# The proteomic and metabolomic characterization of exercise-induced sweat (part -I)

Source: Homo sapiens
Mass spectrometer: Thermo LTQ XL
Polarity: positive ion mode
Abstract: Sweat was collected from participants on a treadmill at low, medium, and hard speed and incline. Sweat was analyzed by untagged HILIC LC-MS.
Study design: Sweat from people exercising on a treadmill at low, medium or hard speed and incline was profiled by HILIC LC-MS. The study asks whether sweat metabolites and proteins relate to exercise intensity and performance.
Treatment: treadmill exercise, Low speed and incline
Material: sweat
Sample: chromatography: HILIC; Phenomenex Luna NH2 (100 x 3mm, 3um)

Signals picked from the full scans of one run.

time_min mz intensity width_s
0.60 251.185 4.6e5 2
0.60 273.167 2.4e5 1
0.61 240.144 2.1e5 1
0.61 223.117 1.7e5 1
0.61 186.877 1.7e5 2
0.65 393.207 3.4e5 1
0.65 233.078 2.4e5 1
0.65 300.202 6.6e6 1
0.65 388.253 5.3e6 1
0.65 344.227 5.2e6 1
0.65 239.149 5.1e6 1
0.65 256.175 4.9e6 1
0.65 432.280 4.5e6 1
0.65 476.305 3.3e6 1
0.65 261.131 2.7e6 1
0.65 520.331 2.0e6 1
0.65 283.175 2.0e6 1
0.65 284.207 1.0e6 3
0.65 305.157 9.1e5 1
0.65 445.288 6.4e5 1
0.65 423.274 6.0e5 1
0.65 327.201 5.6e5 1
0.65 277.105 4.2e5 1
0.65 467.301 4.0e5 1
0.65 349.183 2.3e5 2
0.65 365.158 2.0e5 1
0.65 186.880 1.7e5 2
0.66 195.123 6.9e6 2
0.66 212.149 3.0e6 2
0.66 217.104 2.8e6 2
0.66 144.982 4.9e5 1
0.66 511.327 2.8e5 1
0.66 285.289 1.8e5 1
0.66 130.159 1.3e6 1
0.66 285.211 1.4e5 2
0.67 240.180 1.0e6 4
0.67 328.232 2.5e5 4
0.67 185.128 2.4e5 5
0.68 107.966 1.8e5 2
0.70 74.060 1.6e5 16
0.70 186.882 1.6e5 1
0.70 305.155 1.6e5 1
0.77 186.869 1.4e5 1
0.78 139.050 6.0e6 3
0.78 121.039 6.0e5 3
0.78 144.982 2.2e5 7
0.78 146.980 1.4e5 2
0.79 186.877 1.6e5 1
0.79 161.032 1.8e5 3
0.81 87.091 1.4e5 9
0.84 130.159 4.9e5 4
0.85 409.152 2.0e5 3
0.87 65.019 4.2e5 5
0.88 64.015 1.5e7 5
0.88 105.042 2.9e6 5
0.88 116.070 2.2e5 12
0.88 79.989 1.5e6 6
0.89 427.158 2.1e5 4
0.89 83.021 1.5e5 3
0.90 61.039 5.8e6 4
0.90 78.066 3.9e5 4
0.90 121.072 2.8e5 3
0.90 186.870 1.5e5 1
0.90 102.066 2.6e5 3
0.92 409.151 2.2e5 2
0.94 90.055 1.4e5 4
0.96 74.060 1.5e5 3
1.01 186.889 1.5e5 3
1.02 409.150 1.4e5 3
1.02 102.128 2.1e5 6
1.06 186.876 1.5e5 2
1.07 186.867 1.5e5 2
1.08 235.119 6.7e5 5
1.10 139.050 1.4e7 4
1.13 186.874 1.6e5 1
1.13 178.143 4.2e5 2
1.14 344.298 1.4e5 3
1.14 100.112 4.3e5 30
1.14 116.070 2.1e5 13
1.15 114.066 8.2e5 3
1.15 343.295 6.8e5 7
1.15 186.859 1.7e5 1
1.16 86.096 1.3e5 2
1.16 118.086 4.2e5 5
1.17 90.055 2.8e5 4
1.17 344.300 1.4e5 1
1.20 186.867 1.7e5 2
1.22 74.096 1.7e6 20
1.24 285.048 1.4e5 1
1.29 104.107 3.3e6 2
1.31 177.043 5.0e5 2
1.32 179.040 4.8e5 2
1.32 285.047 1.9e5 4
1.38 186.887 1.6e5 1
1.44 150.112 7.3e5 10
1.44 87.091 1.4e5 9
1.44 217.104 2.7e5 4
1.47 104.107 4.6e5 4
1.48 186.875 1.6e5 2
1.49 195.122 2.1e5 19
1.52 186.859 1.5e5 2
1.55 186.862 1.5e5 2
1.57 124.087 1.3e5 4
1.63 164.128 3.8e5 11
1.67 90.091 1.6e6 12
1.67 186.878 1.5e5 2
1.70 74.060 2.1e5 16
1.74 124.087 1.3e5 9
1.76 186.895 1.4e5 2
1.81 217.104 1.8e5 13
1.81 100.112 4.2e5 92
1.84 139.050 1.3e5 4
1.93 61.039 1.7e5 8
2.04 186.858 1.4e5 1
2.10 231.170 2.2e5 4
2.14 217.104 1.5e5 4
2.15 124.087 1.4e5 14
2.16 61.039 1.4e5 7
2.19 87.091 1.4e5 2
2.19 217.105 1.7e5 3
2.19 186.863 1.5e5 2
2.20 106.086 8.2e5 8
2.24 126.022 3.7e5 5
2.27 143.048 1.9e5 4
2.33 87.091 1.4e5 7
2.34 124.087 1.7e5 7
2.36 61.039 1.4e5 19
2.38 116.070 2.0e5 6
2.39 186.860 1.3e5 1
2.41 217.105 1.7e5 3
2.41 87.091 1.7e5 7
2.43 73.076 1.7e5 1
2.43 186.889 1.5e5 2
2.49 217.104 1.6e5 11
2.51 124.087 1.5e5 5
2.52 186.870 1.5e5 1
2.55 195.123 1.4e5 4
2.58 124.086 1.6e5 13
2.61 182.160 2.2e5 10
2.61 90.055 1.3e5 1
2.63 195.123 1.9e5 7
2.64 115.086 1.0e6 10
2.65 87.091 1.3e5 10
2.66 90.054 1.3e5 2
2.68 90.091 1.3e5 2
2.69 186.877 1.7e5 2
2.72 217.104 2.5e5 2
2.78 186.883 1.5e5 2
2.78 409.150 1.6e5 8
2.78 186.860 1.4e5 2
2.80 118.086 6.7e5 8
2.83 186.876 1.5e5 3
2.85 175.110 6.8e5 9
2.86 176.113 9.6e6 9
2.86 166.086 2.4e6 9
2.86 129.104 5.2e5 9
2.87 120.081 1.6e5 7
2.91 409.149 1.9e5 16
2.93 353.123 1.3e5 2
2.95 427.160 2.7e5 15
2.99 139.119 1.4e7 18
2.99 132.102 4.8e6 18
2.99 92.110 1.1e6 17
3.00 86.096 4.9e5 17
3.01 133.105 3.3e5 17
3.02 138.116 5.6e5 16
3.06 74.060 1.9e5 26
3.07 186.879 1.5e5 3
3.08 116.070 2.0e5 28
3.12 87.091 1.5e5 14
3.13 62.060 2.3e5 9
3.15 186.882 1.3e5 2
3.21 217.104 2.1e5 9
3.21 195.123 1.4e5 11
3.27 195.123 1.7e5 4
3.29 86.096 1.5e5 8
3.30 409.147 1.4e5 2
3.32 186.867 1.5e5 1
3.33 186.886 1.5e5 1
3.33 87.091 1.4e5 7
3.34 409.152 1.8e5 5
3.36 122.081 2.2e5 8
3.37 150.058 3.1e5 8
3.37 156.072 6.6e6 8
3.37 427.160 1.6e5 3
3.37 158.068 2.9e5 8
3.37 109.063 2.3e5 7
3.37 186.876 1.7e5 3
3.38 195.123 1.3e5 4
3.40 155.069 2.9e5 8
3.42 138.048 3.6e5 8
3.42 409.147 1.7e5 1
3.42 90.055 1.7e5 4
3.44 186.870 1.4e5 3
3.46 204.123 1.9e5 6
3.52 124.087 1.5e5 4
3.59 176.113 1.4e5 2
3.59 188.070 3.1e5 7
3.60 409.150 2.0e5 7
3.61 205.097 1.8e6 8
